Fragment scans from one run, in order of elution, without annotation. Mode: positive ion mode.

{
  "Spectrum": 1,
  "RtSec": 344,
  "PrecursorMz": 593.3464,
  "mz": [124.076, 180.102, 181.104, 303.171, 304.172, 343.166, 344.172, 468.246],
  "rel": [68, 999, 102, 428, 78, 72, 55, 44]
}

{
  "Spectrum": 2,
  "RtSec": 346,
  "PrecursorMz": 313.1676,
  "mz": [58.961, 84.960, 120.081, 121.088, 124.075, 136.111, 138.091, 145.100, 153.055, 158.929, 162.093, 166.084, 180.103, 181.107, 188.917, 198.044, 204.034, 206.048, 209.114, 214.076, 214.915, 215.092, 222.043, 224.056, 224.910, 240.053, 242.070, 242.921, 250.945, 252.913, 258.066, 260.934, 267.914, 268.960, 294.899, 306.934],
  "rel": [40, 242, 34, 61, 227, 34, 51, 35, 44, 52, 38, 40, 999, 54, 38, 34, 240, 51, 45, 57, 58, 47, 306, 81, 53, 307, 98, 48, 34, 38, 137, 39, 41, 35, 51, 39]
}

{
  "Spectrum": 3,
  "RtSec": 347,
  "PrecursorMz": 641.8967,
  "mz": [73.028, 73.066, 87.043, 89.059, 102.068, 124.082, 133.087, 134.086, 144.048, 146.093, 155.098, 166.092, 168.105, 177.113, 188.104, 190.091, 191.769, 199.126, 201.117, 210.114, 221.135, 232.129, 235.793, 253.136, 283.177, 331.186, 359.198, 373.193, 469.259, 497.818, 523.270, 608.952, 622.043],
  "rel": [178, 171, 194, 685, 194, 286, 999, 162, 138, 176, 406, 311, 291, 767, 284, 129, 237, 160, 158, 201, 160, 239, 232, 165, 160, 210, 131, 250, 158, 129, 138, 142, 162]
}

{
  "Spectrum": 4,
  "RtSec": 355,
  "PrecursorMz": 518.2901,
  "mz": [282.911, 395.227, 396.225, 413.237, 414.241, 415.238, 431.249, 432.248, 433.250, 449.255, 450.258, 451.268, 467.270, 468.273, 477.249, 495.261],
  "rel": [36, 206, 53, 559, 245, 64, 871, 228, 60, 999, 261, 65, 519, 135, 31, 109]
}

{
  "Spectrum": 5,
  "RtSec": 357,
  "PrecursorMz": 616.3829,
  "mz": [89.058, 102.066, 124.082, 133.087, 144.074, 155.099, 166.093, 168.103, 172.841, 177.111, 181.087, 191.842, 192.103, 232.130, 235.791, 239.150, 254.141, 283.174, 508.913, 569.317, 581.107, 613.338, 614.271],
  "rel": [512, 429, 541, 999, 289, 743, 343, 508, 231, 941, 274, 206, 238, 390, 353, 216, 519, 361, 209, 267, 209, 357, 231]
}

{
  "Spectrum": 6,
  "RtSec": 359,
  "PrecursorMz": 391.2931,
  "mz": [79.055, 93.071, 95.085, 107.087, 109.101, 119.088, 121.101, 131.083, 133.100, 145.101, 146.107, 147.123, 149.136, 155.085, 159.118, 161.132, 173.130, 185.133, 197.131, 199.150, 200.155, 201.166, 202.168, 213.164, 214.168, 215.179, 225.168, 227.183, 229.159, 237.163, 245.152, 309.259, 310.263, 319.239, 355.266, 356.266],
  "rel": [91, 153, 128, 329, 288, 226, 123, 79, 195, 999, 94, 81, 319, 96, 310, 98, 104, 133, 149, 217, 110, 145, 102, 488, 166, 320, 80, 148, 83, 83, 111, 558, 164, 122, 307, 124]
}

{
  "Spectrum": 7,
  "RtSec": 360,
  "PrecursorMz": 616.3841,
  "mz": [73.028, 87.045, 89.060, 102.067, 124.080, 133.086, 144.078, 146.094, 155.098, 168.107, 177.111, 210.118, 235.789, 242.885, 299.815, 516.272, 535.457, 547.333],
  "rel": [187, 163, 447, 486, 319, 999, 328, 532, 297, 214, 518, 408, 241, 141, 151, 139, 245, 177]
}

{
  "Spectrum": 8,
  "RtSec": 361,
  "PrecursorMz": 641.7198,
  "mz": [73.029, 89.060, 99.985, 102.067, 124.082, 131.069, 133.087, 134.090, 144.074, 146.098, 155.097, 166.092, 177.111, 178.117, 182.064, 190.122, 214.112, 232.129, 579.297, 601.332],
  "rel": [301, 999, 192, 378, 508, 334, 715, 248, 174, 284, 367, 594, 408, 216, 174, 272, 242, 180, 177, 234]
}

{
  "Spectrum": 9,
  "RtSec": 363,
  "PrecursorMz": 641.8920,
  "mz": [89.059, 102.075, 117.092, 124.079, 133.086, 136.007, 137.072, 144.078, 159.104, 160.087, 166.090, 168.107, 177.112, 191.768, 210.115, 213.788, 232.129, 302.968, 361.422, 381.400, 500.818, 515.683, 594.953],
  "rel": [354, 107, 159, 350, 999, 107, 107, 181, 191, 123, 105, 217, 294, 152, 181, 119, 125, 139, 132, 126, 121, 105, 108]
}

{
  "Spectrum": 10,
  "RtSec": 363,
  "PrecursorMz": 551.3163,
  "mz": [89.059, 95.086, 102.065, 109.103, 119.084, 121.102, 123.080, 123.117, 133.088, 135.118, 149.097, 161.131, 177.165, 188.920, 189.046, 189.165, 199.148, 217.159, 233.070, 235.165, 261.152, 263.169, 271.204, 317.212, 318.215, 347.140, 387.141, 393.207, 407.334, 413.149, 436.333, 453.340, 454.343, 505.294, 549.324],
  "rel": [306, 200, 169, 166, 184, 319, 377, 308, 203, 287, 295, 303, 153, 242, 192, 909, 242, 171, 351, 153, 156, 206, 498, 306, 279, 203, 174, 161, 287, 150, 258, 999, 509, 163, 192]
}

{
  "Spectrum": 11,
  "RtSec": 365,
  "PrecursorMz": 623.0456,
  "mz": [89.060, 133.086, 162.113, 269.933, 289.943, 291.942, 311.947, 331.953, 351.958, 353.957, 393.970, 413.975, 415.971, 455.988, 457.983, 475.994, 477.989, 478.990, 540.005, 541.008, 558.017, 559.014],
  "rel": [47, 53, 64, 52, 61, 46, 56, 116, 81, 59, 217, 147, 146, 163, 55, 185, 444, 46, 999, 125, 328, 51]
}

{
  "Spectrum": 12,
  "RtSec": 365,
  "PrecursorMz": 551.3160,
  "mz": [93.071, 95.085, 96.088, 97.100, 102.067, 121.101, 161.933, 187.150, 188.102, 189.165, 215.132, 217.160, 232.130, 235.168, 263.166, 271.207, 287.206, 291.190, 317.208, 407.333, 453.344, 454.337, 471.352, 472.354],
  "rel": [298, 294, 294, 249, 244, 502, 278, 261, 344, 431, 269, 444, 327, 493, 315, 452, 278, 249, 999, 282, 419, 555, 348, 390]
}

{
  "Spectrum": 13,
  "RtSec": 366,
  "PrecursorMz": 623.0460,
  "mz": [89.059, 125.990, 133.085, 289.946, 331.951, 351.958, 353.954, 393.973, 413.977, 415.977, 455.990, 457.983, 475.993, 477.988, 478.981, 540.006, 541.004, 558.017, 559.012],
  "rel": [54, 58, 75, 42, 76, 60, 43, 169, 119, 123, 133, 80, 183, 351, 62, 999, 107, 347, 39]
}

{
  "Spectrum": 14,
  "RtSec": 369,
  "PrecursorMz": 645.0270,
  "mz": [58.042, 87.046, 89.060, 102.066, 131.072, 133.082, 144.075, 146.092, 177.110, 188.090, 190.120, 203.108, 210.120, 221.138, 235.790, 236.787, 243.144, 265.148, 325.922, 368.442, 540.802, 613.346, 643.283],
  "rel": [236, 280, 803, 372, 332, 999, 991, 447, 935, 244, 923, 232, 492, 272, 236, 252, 432, 268, 240, 268, 280, 264, 328]
}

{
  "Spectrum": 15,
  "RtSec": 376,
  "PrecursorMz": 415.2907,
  "mz": [95.086, 107.086, 108.089, 109.102, 119.088, 121.100, 133.101, 134.106, 135.121, 147.117, 149.136, 160.124, 161.134, 162.138, 163.113, 164.149, 173.132, 174.137, 176.151, 181.122, 189.162, 201.160, 211.150, 214.927, 215.184, 245.190, 247.168, 249.183, 261.189, 262.187, 297.255, 357.279, 358.281, 395.224, 396.227, 413.235],
  "rel": [178, 247, 96, 214, 118, 247, 130, 105, 227, 199, 69, 110, 229, 103, 82, 85, 92, 75, 88, 140, 119, 168, 92, 74, 112, 76, 236, 90, 124, 93, 106, 715, 289, 445, 238, 999]
}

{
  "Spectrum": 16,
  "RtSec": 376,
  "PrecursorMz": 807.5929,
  "mz": [357.279, 415.283, 416.285, 417.288, 433.292, 434.298],
  "rel": [89, 999, 290, 42, 160, 49]
}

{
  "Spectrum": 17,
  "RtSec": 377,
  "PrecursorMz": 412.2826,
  "mz": [107.086, 121.101, 133.103, 135.117, 137.131, 147.117, 149.131, 161.136, 167.108, 175.147, 181.124, 187.149, 195.100, 195.138, 201.165, 203.181, 205.158, 209.148, 215.179, 221.153, 223.170, 229.198, 235.167, 239.174, 247.168, 261.180, 275.209, 339.267, 357.280, 358.280, 359.291, 395.224],
  "rel": [54, 56, 65, 53, 33, 37, 94, 67, 51, 34, 56, 31, 32, 45, 55, 40, 31, 32, 61, 76, 38, 32, 31, 30, 101, 42, 46, 89, 999, 198, 34, 74]
}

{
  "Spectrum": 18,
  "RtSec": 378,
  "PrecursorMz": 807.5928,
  "mz": [357.277, 415.281, 416.284, 417.287, 433.291, 434.292],
  "rel": [47, 999, 253, 35, 147, 37]
}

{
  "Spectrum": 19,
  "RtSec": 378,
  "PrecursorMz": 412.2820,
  "mz": [135.116, 187.150, 195.141, 215.178, 247.161, 261.182, 275.198, 357.282, 358.283, 370.882, 378.086, 395.232],
  "rel": [56, 50, 79, 114, 76, 125, 62, 999, 412, 62, 52, 111]
}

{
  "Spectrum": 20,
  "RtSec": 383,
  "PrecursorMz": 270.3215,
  "mz": [84.959, 91.054, 102.125, 116.932, 184.208, 186.222, 187.226],
  "rel": [135, 44, 166, 43, 104, 999, 149]
}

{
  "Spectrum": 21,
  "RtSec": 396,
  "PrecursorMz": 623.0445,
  "mz": [290.927, 311.951, 331.952, 351.964, 373.963, 393.972, 413.978, 415.968, 455.986, 457.988, 475.993, 477.987, 478.984, 540.006, 541.007, 558.020, 559.025],
  "rel": [55, 45, 90, 83, 47, 209, 118, 136, 177, 81, 189, 366, 46, 999, 131, 338, 48]
}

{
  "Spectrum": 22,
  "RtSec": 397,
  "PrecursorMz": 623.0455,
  "mz": [124.081, 289.943, 290.927, 331.956, 351.962, 353.949, 373.961, 391.972, 393.971, 413.977, 415.974, 455.982, 475.994, 477.988, 540.005, 541.011, 558.017, 559.021],
  "rel": [43, 41, 47, 72, 58, 41, 45, 59, 222, 112, 156, 175, 195, 332, 999, 104, 340, 56]
}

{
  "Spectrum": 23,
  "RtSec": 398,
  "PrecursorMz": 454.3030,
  "mz": [81.072, 85.102, 123.115, 155.008, 232.987, 281.033, 282.278, 283.279, 297.039, 313.274, 314.277],
  "rel": [52, 50, 49, 65, 41, 43, 236, 40, 41, 999, 217]
}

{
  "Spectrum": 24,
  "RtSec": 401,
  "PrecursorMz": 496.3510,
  "mz": [86.097, 104.106, 184.073, 185.073, 414.936],
  "rel": [67, 334, 999, 70, 47]
}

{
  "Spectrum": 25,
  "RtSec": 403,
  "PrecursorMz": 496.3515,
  "mz": [86.096, 104.107, 125.000, 136.916, 163.018, 184.074, 185.073, 313.270, 394.883],
  "rel": [124, 371, 94, 33, 45, 999, 81, 54, 43]
}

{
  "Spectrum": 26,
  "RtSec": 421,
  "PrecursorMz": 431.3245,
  "mz": [81.073, 85.067, 93.070, 95.085, 107.085, 109.101, 117.068, 121.101, 123.116, 133.100, 141.070, 142.076, 143.083, 145.101, 147.117, 150.103, 151.109, 157.102, 159.116, 163.110, 171.116, 173.133, 175.112, 183.118, 185.129, 186.138, 197.130, 211.149, 253.194, 254.202, 255.204, 271.206, 272.207, 273.230, 368.958, 413.306],
  "rel": [52, 73, 157, 93, 47, 77, 72, 309, 63, 76, 53, 47, 51, 141, 225, 69, 74, 620, 408, 63, 129, 53, 116, 85, 89, 45, 80, 85, 999, 144, 111, 940, 211, 48, 54, 98]
}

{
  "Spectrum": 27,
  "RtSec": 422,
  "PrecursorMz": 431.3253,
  "mz": [67.055, 81.072, 85.065, 91.051, 93.069, 95.087, 109.103, 113.060, 119.087, 121.100, 131.087, 133.102, 143.087, 145.101, 146.104, 147.117, 151.108, 157.102, 159.117, 169.104, 171.118, 174.140, 175.111, 188.919, 197.135, 199.148, 211.148, 224.161, 253.194, 254.203, 255.210, 271.205, 272.207, 355.264, 413.302, 414.309],
  "rel": [56, 43, 64, 40, 74, 87, 82, 80, 70, 270, 64, 98, 116, 81, 48, 258, 57, 271, 102, 46, 64, 45, 118, 46, 54, 40, 43, 62, 999, 174, 150, 827, 245, 78, 148, 58]
}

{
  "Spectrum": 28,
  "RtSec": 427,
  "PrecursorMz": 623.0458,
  "mz": [289.944, 331.952, 352.948, 353.958, 393.970, 413.978, 415.973, 455.990, 457.983, 475.990, 477.991, 478.991, 540.008, 541.009, 558.017, 559.018],
  "rel": [99, 80, 44, 89, 169, 123, 172, 150, 63, 169, 342, 81, 999, 92, 291, 42]
}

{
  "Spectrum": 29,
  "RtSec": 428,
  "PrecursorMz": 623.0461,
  "mz": [89.059, 289.945, 331.952, 333.948, 351.967, 353.953, 373.972, 393.972, 413.975, 415.974, 455.986, 475.993, 477.990, 478.987, 540.006, 541.011, 558.017],
  "rel": [48, 50, 75, 46, 83, 65, 56, 171, 185, 101, 148, 121, 421, 78, 999, 148, 366]
}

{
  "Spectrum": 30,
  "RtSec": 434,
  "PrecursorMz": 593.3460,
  "mz": [89.061, 102.069, 133.084, 180.103, 181.101, 299.136, 300.140, 301.154, 302.160, 303.170, 466.232],
  "rel": [48, 37, 53, 609, 39, 44, 55, 999, 232, 146, 43]
}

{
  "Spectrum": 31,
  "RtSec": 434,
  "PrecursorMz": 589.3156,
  "mz": [73.030, 89.058, 133.086, 180.102, 299.139, 301.155, 302.157, 303.167, 435.220],
  "rel": [61, 90, 83, 350, 196, 999, 94, 190, 53]
}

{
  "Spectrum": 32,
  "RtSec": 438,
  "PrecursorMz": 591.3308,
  "mz": [124.077, 180.103, 192.104, 261.147, 262.922, 301.154, 302.158, 303.172, 456.988, 466.234, 467.236, 480.259, 546.824],
  "rel": [95, 325, 49, 36, 36, 999, 222, 134, 37, 59, 41, 40, 38]
}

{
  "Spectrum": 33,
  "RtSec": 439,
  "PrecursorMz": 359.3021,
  "mz": [67.057, 79.055, 81.070, 91.056, 93.071, 95.086, 97.101, 105.071, 107.085, 109.065, 109.102, 119.086, 121.102, 123.114, 133.101, 135.079, 135.117, 137.132, 145.101, 147.117, 149.132, 151.110, 159.117, 163.115, 163.149, 167.106, 177.127, 177.162, 187.146, 193.119, 195.142, 199.150, 215.184, 239.130, 275.153, 323.277],
  "rel": [128, 74, 383, 140, 615, 999, 71, 140, 666, 108, 366, 166, 584, 91, 232, 72, 629, 83, 89, 145, 531, 122, 112, 77, 170, 161, 206, 85, 115, 70, 83, 92, 70, 73, 125, 95]
}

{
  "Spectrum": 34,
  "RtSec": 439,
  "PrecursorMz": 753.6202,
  "mz": [135.118, 149.131, 163.148, 169.123, 177.164, 195.137, 209.156, 217.198, 223.168, 263.198, 277.216, 303.235, 323.270, 341.285, 342.283, 359.295, 360.295, 361.303],
  "rel": [69, 65, 73, 45, 88, 98, 54, 43, 74, 76, 33, 35, 100, 191, 43, 999, 187, 30]
}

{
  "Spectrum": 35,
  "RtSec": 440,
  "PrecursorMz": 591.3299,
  "mz": [80.054, 124.082, 180.102, 181.106, 299.143, 301.155, 302.159, 303.167, 304.177, 419.239, 466.234, 467.253, 491.222, 563.225, 564.231],
  "rel": [42, 68, 417, 38, 55, 999, 255, 284, 36, 32, 140, 39, 34, 42, 37]
}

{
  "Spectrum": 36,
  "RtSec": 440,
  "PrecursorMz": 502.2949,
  "mz": [397.241, 398.247, 415.252, 416.257, 433.263, 434.269, 451.272, 452.277, 453.275, 455.272, 469.283],
  "rel": [200, 138, 574, 141, 692, 166, 999, 261, 58, 36, 38]
}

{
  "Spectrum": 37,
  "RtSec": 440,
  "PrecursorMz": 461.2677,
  "mz": [121.100, 259.181, 275.147, 319.132, 397.242, 398.248, 415.252, 416.252, 433.266, 434.261, 451.272, 452.278],
  "rel": [57, 55, 60, 57, 477, 109, 542, 230, 542, 168, 999, 279]
}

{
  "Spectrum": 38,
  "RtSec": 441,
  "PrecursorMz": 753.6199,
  "mz": [95.085, 135.117, 149.135, 191.182, 195.137, 203.184, 205.158, 209.149, 223.172, 235.167, 237.183, 249.185, 263.195, 275.208, 323.276, 324.269, 341.284, 342.287, 359.297, 360.302, 381.193, 487.986],
  "rel": [113, 55, 64, 64, 136, 47, 48, 54, 145, 49, 45, 138, 41, 59, 158, 58, 223, 77, 999, 204, 49, 51]
}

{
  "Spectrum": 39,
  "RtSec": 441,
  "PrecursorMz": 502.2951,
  "mz": [80.949, 397.240, 398.246, 415.253, 416.251, 433.265, 434.267, 435.267, 437.253, 451.273, 452.277, 453.280, 499.366, 502.299],
  "rel": [34, 212, 75, 536, 139, 688, 201, 59, 32, 999, 179, 37, 30, 33]
}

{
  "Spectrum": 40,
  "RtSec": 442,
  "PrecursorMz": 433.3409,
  "mz": [91.054, 93.070, 121.098, 135.116, 145.101, 147.114, 148.123, 159.119, 161.133, 173.133, 175.146, 187.151, 255.212, 256.213, 273.221, 274.226, 357.281, 397.305, 415.325, 416.324],
  "rel": [31, 36, 33, 37, 54, 90, 31, 89, 137, 51, 47, 30, 999, 259, 639, 153, 60, 55, 60, 40]
}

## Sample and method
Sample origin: Homo sapiens
Mass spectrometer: maXis
Study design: Untargeted metabolomics of human fecal samples from people with inflammatory bowel disease (Crohn's disease, ulcerative colitis) and healthy people, to relate metabolite profiles to disease group and severity. Runs include extraction blanks, no-injection blanks and standard mixes.
Preparation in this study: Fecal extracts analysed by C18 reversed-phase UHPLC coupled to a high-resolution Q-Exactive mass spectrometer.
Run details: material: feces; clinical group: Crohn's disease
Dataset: IBD Severity Part 2 Human Samples
Repository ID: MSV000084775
